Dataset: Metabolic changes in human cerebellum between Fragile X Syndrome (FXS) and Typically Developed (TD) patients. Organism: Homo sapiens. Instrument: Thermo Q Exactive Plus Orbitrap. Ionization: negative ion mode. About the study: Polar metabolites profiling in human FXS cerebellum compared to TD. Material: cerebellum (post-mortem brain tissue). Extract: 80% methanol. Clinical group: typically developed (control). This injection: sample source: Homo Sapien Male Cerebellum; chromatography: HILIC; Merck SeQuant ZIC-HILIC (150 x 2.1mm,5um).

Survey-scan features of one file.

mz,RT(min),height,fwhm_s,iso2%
147.067,11.77,4.6e4,4,-
130.040,11.77,4.6e4,7,-
107.043,11.77,4.4e4,4,-
189.077,11.77,4.3e4,6,-
138.066,11.77,4.2e4,4,-
177.077,11.77,4.0e4,4,-
125.035,11.77,3.7e4,7,-
149.046,11.77,3.4e4,4,-
138.940,11.77,2.6e4,49,-
184.062,11.77,2.5e4,4,-
127.039,11.79,2.8e4,79,-
240.888,11.81,4.3e4,42,-
200.173,11.81,2.8e4,73,-
210.892,11.84,2.5e4,25,-
115.039,11.89,1.6e5,9,-
159.113,11.89,4.4e4,20,-
74.992,11.89,3.2e4,80,-
116.931,11.89,3.1e4,17,-
338.989,11.91,6.9e4,13,-
216.869,11.91,3.6e4,52,-
244.906,11.91,2.5e4,10,-
78.958,11.94,1.6e5,12,-
94.992,11.94,1.0e5,61,-
129.055,11.96,1.7e5,13,-
244.167,11.96,3.1e4,15,-
84.008,11.98,1.7e5,39,-
101.023,11.98,9.9e4,119,-
132.056,12.01,1.9e5,7,-
136.051,12.01,9.9e4,6,-
91.029,12.01,9.7e4,6,-
107.024,12.01,6.0e4,4,-
149.046,12.01,4.6e4,6,-
177.077,12.01,4.5e4,6,-
125.035,12.01,4.1e4,6,-
111.055,12.01,3.1e4,6,-
100.984,12.03,1.6e5,33,-
130.040,12.03,5.8e4,6,-
105.045,12.03,5.4e4,6,-
118.040,12.03,4.0e4,6,-
228.932,12.03,2.7e4,9,-
200.895,12.06,4.9e4,55,-
129.018,12.08,5.8e4,15,-
164.863,12.08,2.6e4,35,-
237.007,12.10,7.1e4,8,-
93.000,12.10,4.6e4,80,-
152.923,12.10,2.9e4,19,-
194.876,12.10,2.7e4,57,-
202.890,12.10,2.7e4,38,-
120.971,12.10,2.6e4,10,-
78.958,12.13,1.4e5,22,-
190.858,12.13,3.9e4,52,-
164.954,12.15,3.1e4,22,-
340.796,12.18,2.5e4,39,-
91.029,12.20,5.8e4,7,-
256.862,12.20,3.5e4,23,-
136.051,12.23,8.2e4,9,-
162.959,12.23,4.2e4,28,-
116.923,12.23,3.2e4,6,-
107.024,12.23,3.0e4,6,-
125.034,12.23,2.8e4,6,-
234.838,12.27,3.0e4,17,-
115.039,12.30,1.8e5,16,-
153.066,12.30,3.2e4,22,-
100.003,12.30,2.9e4,65,-
145.097,12.32,1.8e5,6,-
236.870,12.32,6.6e4,116,-
237.871,12.35,1.2e5,122,-
182.854,12.35,2.8e4,75,-
234.872,12.37,9.9e4,120,-
239.871,12.37,7.1e4,92,-
116.932,12.37,3.8e4,10,-
122.032,12.37,2.6e4,12,-
240.871,12.38,1.7e5,119,-
278.982,12.40,8.2e4,6,-
129.055,12.42,1.6e5,25,-
175.062,12.42,6.6e4,13,-
186.078,12.42,5.5e4,13,-
166.957,12.42,3.1e4,57,-
132.056,12.44,1.9e5,14,-
145.051,12.44,1.8e5,6,-
131.035,12.44,1.3e5,4,-
238.870,12.44,1.1e5,125,-
91.029,12.44,1.0e5,10,-
162.066,12.44,6.8e4,9,-
133.051,12.44,6.5e4,9,-
147.067,12.44,6.0e4,7,-
105.045,12.44,5.8e4,13,-
118.040,12.44,5.6e4,13,-
189.077,12.44,5.5e4,9,-
172.062,12.44,4.9e4,12,-
108.019,12.44,4.8e4,10,-
116.024,12.44,4.5e4,6,-
173.046,12.44,3.4e4,14,-
201.077,12.44,3.3e4,9,-
138.066,12.44,3.0e4,19,-
298.995,12.44,2.8e4,22,-
99.044,12.44,2.8e4,49,-
214.073,12.44,2.8e4,9,-
219.991,12.47,5.5e4,19,-
404.105,12.47,3.1e4,15,-
269.024,12.47,2.9e4,25,-
220.026,12.47,2.9e4,13,-
145.051,12.49,1.4e5,7,-
148.051,12.49,1.3e5,13,-
133.991,12.49,1.2e5,52,-
122.035,12.49,8.9e4,10,-
187.062,12.49,5.0e4,9,-
202.073,12.49,4.3e4,10,-
109.941,12.49,3.5e4,91,-
160.051,12.49,3.1e4,10,-
267.037,12.49,3.0e4,10,-
164.046,12.49,3.0e4,7,-
74.990,12.49,2.9e4,22,-
178.061,12.49,2.6e4,6,-
132.922,12.49,2.5e4,16,-
127.050,12.49,2.5e4,16,-
263.019,12.50,5.9e4,20,-
129.055,12.52,1.6e5,6,-
136.051,12.52,1.2e5,13,-
91.029,12.52,1.1e5,6,-
115.920,12.52,1.1e5,17,-
131.035,12.52,8.3e4,6,-
330.077,12.52,8.2e4,12,-
130.040,12.52,8.1e4,12,-
149.046,12.52,6.4e4,10,-
201.033,12.52,5.7e4,14,-
263.009,12.52,4.0e4,17,-
315.129,12.52,3.8e4,10,-
349.119,12.52,3.4e4,13,-
111.055,12.52,3.3e4,41,-
265.014,12.52,2.9e4,16,-
126.030,12.52,2.7e4,29,-
245.055,12.52,2.7e4,4,-
195.050,12.52,2.7e4,16,-
127.014,12.52,2.6e4,13,-
139.050,12.52,2.6e4,13,-
203.088,12.52,2.4e4,22,-
100.932,12.54,2.1e5,14,-
120.065,12.54,1.5e5,61,-
185.090,12.54,1.3e5,16,-
313.186,12.54,1.2e5,13,-
265.057,12.54,9.8e4,18,-
219.028,12.54,7.3e4,19,-
170.996,12.54,6.8e4,20,-
196.902,12.54,4.9e4,51,-
229.080,12.54,3.1e4,17,-
101.932,12.54,3.0e4,9,-
125.060,12.54,2.5e4,23,-
245.023,12.54,1.3e5,13,-
347.124,12.54,8.2e4,13,-
285.000,12.54,2.7e4,23,-
230.076,12.56,1.2e5,14,-
146.045,12.56,4.8e4,44,-
431.106,12.56,3.3e4,14,-
355.188,12.56,3.3e4,17,-
285.016,12.56,2.9e4,13,-
287.039,12.56,2.8e4,16,-
114.933,12.59,2.0e5,6,-
100.984,12.59,1.7e5,7,-
303.012,12.59,3.5e4,25,-
84.008,12.61,1.6e5,17,-
223.088,12.61,2.7e4,19,-
172.957,12.61,2.6e4,12,-
141.055,12.64,2.6e4,19,-
129.018,12.64,2.5e4,12,-
91.029,12.66,4.7e4,7,-
151.039,12.66,3.1e4,51,-
206.163,12.68,3.2e4,181,-
162.959,12.68,2.4e4,6,-
100.984,12.71,1.9e5,45,-
177.077,12.71,3.3e4,6,-
182.931,12.71,3.0e4,20,-
160.051,12.71,2.5e4,6,-
101.060,12.73,1.6e5,64,-
129.055,12.73,1.6e5,12,-
120.065,12.73,1.3e5,7,-
242.873,12.73,6.8e4,119,-
131.035,12.73,2.8e4,7,-
144.066,12.73,2.6e4,23,-
198.078,12.73,2.6e4,9,-
80.964,12.76,2.2e5,4,-
115.039,12.76,2.0e5,22,-
92.928,12.76,1.5e5,48,-
78.958,12.76,1.3e5,38,-
201.906,12.76,4.3e4,74,-
116.932,12.76,3.6e4,6,-
116.932,12.78,2.8e4,9,-
142.050,12.78,2.6e4,19,-
190.858,12.78,2.5e4,13,-
216.853,12.81,1.7e5,10,-
74.992,12.81,3.6e4,33,-
159.527,12.83,1.7e5,10,-
216.051,12.83,7.0e4,12,-
111.008,12.83,3.1e4,16,-
217.854,12.83,3.1e4,12,-
170.081,12.83,2.5e4,28,-
419.988,12.83,1.2e5,7,8
240.051,12.83,7.7e4,10,-
364.026,12.83,5.1e4,9,-
83.024,12.85,2.1e5,15,-
